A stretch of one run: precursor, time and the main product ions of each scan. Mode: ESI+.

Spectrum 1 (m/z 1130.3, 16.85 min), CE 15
S, >30% | 1130.3 430.1 429.1 357.1 356.1 355.1 342.0 341.0 282.0 281.0 221.1 207.0
M, 10-30% | 1057.3 1056.2 1055.3 1055.2 1054.3 505.1 431.1 431.1 415.0 343.0 313.5 283.0 283.0 267.0 223.1 222.1 208.0 147.1 73.0
W, <10% | 1097.3 1056.2 614.4 417.0 222.1

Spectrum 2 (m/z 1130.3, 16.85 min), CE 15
S, >30% | 1130.3 430.1 429.1 356.1 355.1 341.0 283.0 282.0 281.0 267.0 221.1
M, 10-30% | 432.1 431.1 415.0 357.1 343.0 342.0 223.1 222.1 207.0 147.1
W, <10% | 1034.9 965.4 700.9 505.1 431.1 417.0 410.4 358.1 357.1 327.0 295.1 295.1 283.1 267.0 208.0

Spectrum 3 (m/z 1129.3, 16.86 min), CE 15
S, >30% | 1129.3 429.1 429.1 356.1 355.1 341.0 281.0 221.1
M, 10-30% | 1055.2 1054.2 431.1 430.1 357.1 342.0 282.0 267.0 222.1 207.0 147.1
W, <10% | 1129.2 1098.3 1058.3 1057.2 1056.2 934.3 503.1 432.1 415.0 401.0 370.1 343.0 295.1 283.0 222.1 208.0 73.0

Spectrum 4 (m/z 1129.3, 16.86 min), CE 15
S, >30% | 1129.3 429.1 357.1 355.1 341.0 281.0 221.1
M, 10-30% | 431.1 430.1 356.1 342.0 282.0 267.0 207.0 147.1
W, <10% | 1111.2 504.1 503.1 416.0 416.0 415.0 415.0 401.0 369.1 356.0 349.3 343.0 296.1 295.1 283.0 282.0 222.1 222.1 149.1 149.0 73.0

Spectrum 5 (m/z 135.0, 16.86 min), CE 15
S, >30% | 112.8 93.1 77.6 69.0 65.4 57.1 54.0
M, 10-30% | 128.2 124.6 124.2 112.1 101.6 92.8 87.4 85.1 77.0 73.8 70.5 58.9 58.0 55.4 53.6

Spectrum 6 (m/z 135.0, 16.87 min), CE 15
S, >30% | 103.0 93.8 84.9 61.0

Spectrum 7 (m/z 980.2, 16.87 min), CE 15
S, >30% | 980.2 429.1 355.1 341.0 281.0 221.1 207.0
M, 10-30% | 952.7 900.4 505.1 504.1 503.1 401.0 356.1 356.1 343.0 342.0 327.0 283.0 282.0 267.0 208.0 158.9 147.1
W, <10% | 965.6 944.3 746.3 430.1 430.1 377.3 337.5 274.4 241.8 131.4 117.2 73.0

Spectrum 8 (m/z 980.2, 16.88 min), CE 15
S, >30% | 980.2 503.1 429.1 355.1 341.0 281.0 221.1
M, 10-30% | 431.1 430.1 415.0 356.1 342.0 282.0 267.0 207.0 147.1 73.0
W, <10% | 966.1 845.3 754.7 692.0 582.8 416.0 401.0 394.3 343.0 327.0 295.1 284.0 283.0 282.0 261.4 230.1 222.1 207.0 205.1

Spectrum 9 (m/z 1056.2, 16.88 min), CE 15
S, >30% | 1056.2 356.1 355.1 341.0 282.0 281.0 221.1
M, 10-30% | 1054.3 431.1 430.1 429.1 415.0 357.1 357.0 343.0 327.0 283.0 267.0 222.1 207.0 147.1
W, <10% | 841.5 504.1 503.1 430.1 342.0 342.0 296.1 295.1 284.0 283.0 224.1 223.1 209.0 149.0 73.0

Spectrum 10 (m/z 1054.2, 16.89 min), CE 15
S, >30% | 1054.2 356.1 355.1 341.0 281.0 221.1
M, 10-30% | 503.1 430.1 429.1 357.1 282.0 267.0 207.0 147.1
W, <10% | 505.1 505.1 504.1 489.0 431.1 430.1 416.0 415.0 401.0 352.0 343.0 342.0 342.0 325.0 295.1 283.0 283.0 268.0 222.1 222.1 149.0 73.0

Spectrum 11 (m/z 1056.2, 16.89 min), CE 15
S, >30% | 1056.2 356.1 355.1 341.0 282.0 281.0 221.1
M, 10-30% | 505.1 504.1 503.1 431.1 430.1 429.1 358.1 357.1 343.0 283.0 267.0 222.1 207.0 147.1
W, <10% | 429.1 417.0 416.0 415.0 403.0 401.0 344.0 342.0 327.0 326.9 268.0 223.1 222.1 208.0 73.0

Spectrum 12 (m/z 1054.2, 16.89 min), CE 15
S, >30% | 1054.2 356.1 355.1 341.0 281.0 221.1
M, 10-30% | 503.1 430.1 429.1 415.0 357.1 342.0 282.0 207.0 147.1
W, <10% | 1037.2 579.1 577.1 505.1 504.1 431.1 416.0 401.0 369.1 343.0 327.0 295.1 283.0 283.0 268.0 267.0 223.1 223.1 222.1 208.0 73.0

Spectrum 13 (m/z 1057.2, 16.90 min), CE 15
S, >30% | 1057.2 357.1 356.1 355.1 281.0 221.1 207.0
M, 10-30% | 1055.2 1054.3 1054.2 504.1 503.1 432.1 431.1 430.1 429.1 415.0 358.1 355.0 343.0 341.0 283.0 282.0 267.0 223.1 222.1 147.1
W, <10% | 605.7 431.1 345.6 342.0 284.0 209.0 200.2 148.1 73.0

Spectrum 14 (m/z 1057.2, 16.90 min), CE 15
S, >30% | 1057.2 429.1 357.1 356.1 355.1 341.0 282.0 281.0 222.1 221.1 207.0
M, 10-30% | 1008.8 506.1 504.1 503.1 493.9 431.1 430.1 358.1 344.0 343.0 342.0 283.0 267.0 223.1 208.0 147.1 73.0
W, <10% | 712.0 621.5 415.0 369.1 341.0 284.0 283.0 148.1

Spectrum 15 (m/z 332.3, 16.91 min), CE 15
S, >30% | 332.3 240.3
M, 10-30% | 261.1 241.3 219.0 165.0 138.9 91.1
W, <10% | 326.3 289.1 287.8 258.5 249.8 234.8 232.7 210.5 201.0 195.0 192.0 183.0 179.0 171.0 163.0 163.0 159.0 157.0 141.0 137.2 129.0 123.0 122.8 113.0 109.2 92.1 75.0 65.4

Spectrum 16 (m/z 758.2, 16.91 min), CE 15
S, >30% | 355.1 281.0
M, 10-30% | 758.2 504.1 503.1 417.0 342.0 341.0 341.0 327.0 283.0 282.0 267.0 222.1 221.1 221.1 207.0 147.1
W, <10% | 724.3 648.7 598.9 506.1 505.1 486.2 430.1 429.1 417.0 415.6 415.0 362.9 356.1 343.0 343.0 223.1 208.0 148.1

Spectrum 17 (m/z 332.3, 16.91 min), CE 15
S, >30% | 332.3 240.3
M, 10-30% | 219.0 138.9 123.0
W, <10% | 262.1 261.0 242.3 241.3 220.0 212.8 206.0 203.0 203.0 201.0 195.0 191.0 183.0 177.0 175.0 166.9 165.0 163.0 157.0 157.0 149.0 147.0 141.0 117.0 91.1 91.1 82.0 79.1 79.0 75.5 65.0

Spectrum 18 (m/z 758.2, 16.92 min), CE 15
S, >30% | 758.2 503.1 341.0 281.0
M, 10-30% | 430.1 429.1 355.1 355.1 343.0 327.0 283.0 282.0 267.0 222.1 221.1 147.1 73.0
W, <10% | 559.9 505.1 504.1 431.1 429.1 417.0 416.0 415.0 415.0 343.0 342.0 325.0 285.0 281.5 272.5 225.0 221.1 207.0 184.5

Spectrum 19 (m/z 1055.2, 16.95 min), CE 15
S, >30% | 1055.2 356.1 355.1 341.0 281.0 221.1
M, 10-30% | 503.1 430.1 429.1 429.1 415.0 357.1 342.0 283.0 282.0 267.0 222.1 207.0 147.1
W, <10% | 1037.2 579.1 505.1 504.1 431.1 417.0 416.0 402.0 401.0 369.1 358.1 343.0 327.0 295.1 282.0 268.0 73.0

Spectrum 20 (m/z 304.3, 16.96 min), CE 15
S, >30% | 304.3 220.4 137.0
M, 10-30% | 304.3 288.5 262.8 257.5 253.0 252.3 246.9 246.1 241.2 198.0 195.0 175.4 164.0 162.0 138.9 91.1

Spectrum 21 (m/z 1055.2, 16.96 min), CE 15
S, >30% | 1055.2 429.1 356.1 355.1 341.0 282.0 281.0 221.1
M, 10-30% | 503.1 430.1 415.0 357.1 295.1 283.0 267.0 222.1 207.0 147.1 73.0
W, <10% | 1039.2 506.1 505.1 504.1 431.1 417.0 416.0 402.0 357.1 343.0 342.0 342.0 327.0 299.1 283.0 223.1 208.0

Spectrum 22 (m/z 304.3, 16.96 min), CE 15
S, >30% | 304.3 276.4 212.4 212.2 165.0 91.1
M, 10-30% | 304.3 252.9 230.0 189.0 163.0 159.0 157.0 138.9 92.1 58.1

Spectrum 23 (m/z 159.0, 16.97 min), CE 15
S, >30% | 159.0 156.6 142.9 142.9 141.6 140.7 136.9 133.8 133.6 129.9 129.2 127.9 117.2 117.0 117.0 115.5 100.7 100.5 97.0 91.0 90.1 84.7 82.4 79.7 79.1 79.1 79.0 75.4 74.2 73.3 68.5 66.0 61.0
M, 10-30% | 133.1 129.0 110.0

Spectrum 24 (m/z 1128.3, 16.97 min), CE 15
S, >30% | 1128.3 429.1 355.1 341.0 281.0 221.1
M, 10-30% | 503.1 431.1 430.1 357.1 356.1 342.0 282.0 267.0 207.0 147.1 73.0
W, <10% | 1114.2 810.0 598.6 504.1 430.1 415.0 402.0 401.0 369.1 369.1 343.0 327.0 295.1 283.0 225.0 222.1 208.0 149.0 148.1

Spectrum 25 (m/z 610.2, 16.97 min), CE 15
S, >30% | 402.0 355.1 281.0 267.0
M, 10-30% | 507.0 401.0 357.1 356.1 327.0 282.0 221.1 221.1 147.1 73.0
W, <10% | 594.1 512.8 424.4 401.0 401.0 399.0 384.9 384.0 378.4 357.4 357.0 334.2 327.0 283.3 283.0 282.0 269.0 268.0 245.8 222.1 207.0 147.1

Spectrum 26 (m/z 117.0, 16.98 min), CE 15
S, >30% | 64.8

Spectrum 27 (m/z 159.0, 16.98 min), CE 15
S, >30% | 159.0 131.0 118.0 117.0 116.9 113.0 111.0 90.0 89.0 79.0

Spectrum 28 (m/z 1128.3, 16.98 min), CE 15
S, >30% | 1128.3 429.1 355.1 341.0 281.0 221.1
M, 10-30% | 430.1 415.0 357.1 356.1 342.0 282.0 207.0 147.1
W, <10% | 505.1 503.1 503.1 489.0 431.1 431.1 416.0 369.1 369.1 359.0 343.0 343.0 327.0 295.1 283.0 283.0 267.0 222.1 209.0 208.0 149.0 73.0

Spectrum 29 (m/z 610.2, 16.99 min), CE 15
S, >30% | 355.1 268.0 221.1
M, 10-30% | 610.2 402.0 401.0 357.1 356.1 283.0 281.0 267.0 267.0 147.1
W, <10% | 489.0 419.0 403.0 389.6 384.9 374.1 371.1 360.4 357.1 356.0 341.0 339.0 328.0 326.9 281.0 270.0 269.0 269.0 265.0 252.4 230.5 207.0 73.0

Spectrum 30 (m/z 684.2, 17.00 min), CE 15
S, >30% | 429.1 341.0 221.1 147.1
M, 10-30% | 684.2 431.1 430.1 401.0 358.0 357.1 355.1 355.0 344.0 342.0 322.5 281.0 268.0 267.0 229.3 207.0 207.0 125.3
W, <10% | 512.6 430.1 429.1 386.9 356.1 343.0 327.7 325.0 223.1 208.0 177.1 154.7 75.0 52.3

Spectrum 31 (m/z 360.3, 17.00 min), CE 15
S, >30% | 360.3 268.3
M, 10-30% | 268.3
W, <10% | 343.2 336.0 312.6 312.3 312.0 301.2 281.7 269.4 269.3 269.3 267.8 266.4 263.0 244.2 227.9 214.8 198.1 180.0 167.0 166.0 135.1 130.1 92.1 91.1 81.0 71.8

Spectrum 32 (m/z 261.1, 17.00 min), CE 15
S, >30% | 231.4 213.5 201.0 138.9 125.1 111.3 104.9 103.0
M, 10-30% | 248.2 193.1 123.0

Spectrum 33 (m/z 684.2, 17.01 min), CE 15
S, >30% | 429.1 341.0 221.1
M, 10-30% | 684.2 431.1 430.1 430.1 356.1 355.1 343.0 342.0 325.0 281.0 267.0 207.0 147.1 73.0
W, <10% | 548.9 404.0 401.0 377.1 344.6 343.0 327.0 326.0 317.7 284.8 282.0 281.2 269.0 268.0 267.0 223.6 222.1 203.1 148.1

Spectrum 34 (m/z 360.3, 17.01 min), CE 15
S, >30% | 360.3 268.3
M, 10-30% | 270.3 164.0
W, <10% | 360.4 360.0 321.1 315.1 307.2 279.2 279.1 279.0 275.6 269.3 261.0 261.0 258.0 251.4 223.0 222.0 189.0 174.0 148.0 91.1 60.5

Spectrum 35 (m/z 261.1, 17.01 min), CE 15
S, >30% | 239.5 235.3 177.0 167.0 165.9 157.0 140.0 80.8 80.1 79.0
M, 10-30% | 227.1

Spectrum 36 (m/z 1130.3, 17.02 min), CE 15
S, >30% | 1130.3 429.1 357.1 356.1 355.1 341.0 281.0 221.1
M, 10-30% | 1130.3 1055.2 1054.3 503.1 431.1 430.1 430.1 415.0 343.0 342.0 283.0 282.0 267.0 223.1 222.1 147.1
W, <10% | 1128.3 775.0 505.1 504.1 431.1 417.0 358.1 295.1 269.0 207.0 207.0 73.0

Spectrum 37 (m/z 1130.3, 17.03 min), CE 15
S, >30% | 1130.3 431.1 429.1 357.1 355.1 341.0 281.0 221.1
M, 10-30% | 505.1 504.1 430.1 356.1 356.1 343.0 342.0 283.0 282.0 267.0 223.1 222.1 221.1 207.0 147.1 73.0
W, <10% | 1113.2 503.1 432.1 430.1 416.0 415.0 358.1 342.0 295.1 268.0 223.1 208.0

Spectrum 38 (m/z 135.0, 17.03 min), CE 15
S, >30% | 121.7 118.3 117.6 112.2 109.8 105.5 100.6 79.3 79.0 60.0
M, 10-30% | 132.9 129.1 126.6 110.4 109.9 102.4 99.1 82.0 72.7 63.8 58.2 57.2 55.6

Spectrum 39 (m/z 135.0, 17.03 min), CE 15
S, >30% | 96.0 53.6

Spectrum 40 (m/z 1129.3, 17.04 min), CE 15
S, >30% | 1129.3 429.1 356.1 355.1 341.0 281.0 221.1
M, 10-30% | 431.1 430.1 415.0 357.1 342.0 282.0 267.0 207.0 147.1
W, <10% | 1056.3 1056.2 1055.3 1054.2 505.1 504.1 503.1 431.1 369.1 343.0 327.0 296.1 283.0 268.0 223.1 222.1 222.1 208.0 99.5 73.0

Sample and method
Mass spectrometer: Waters SYNAPT G2-S
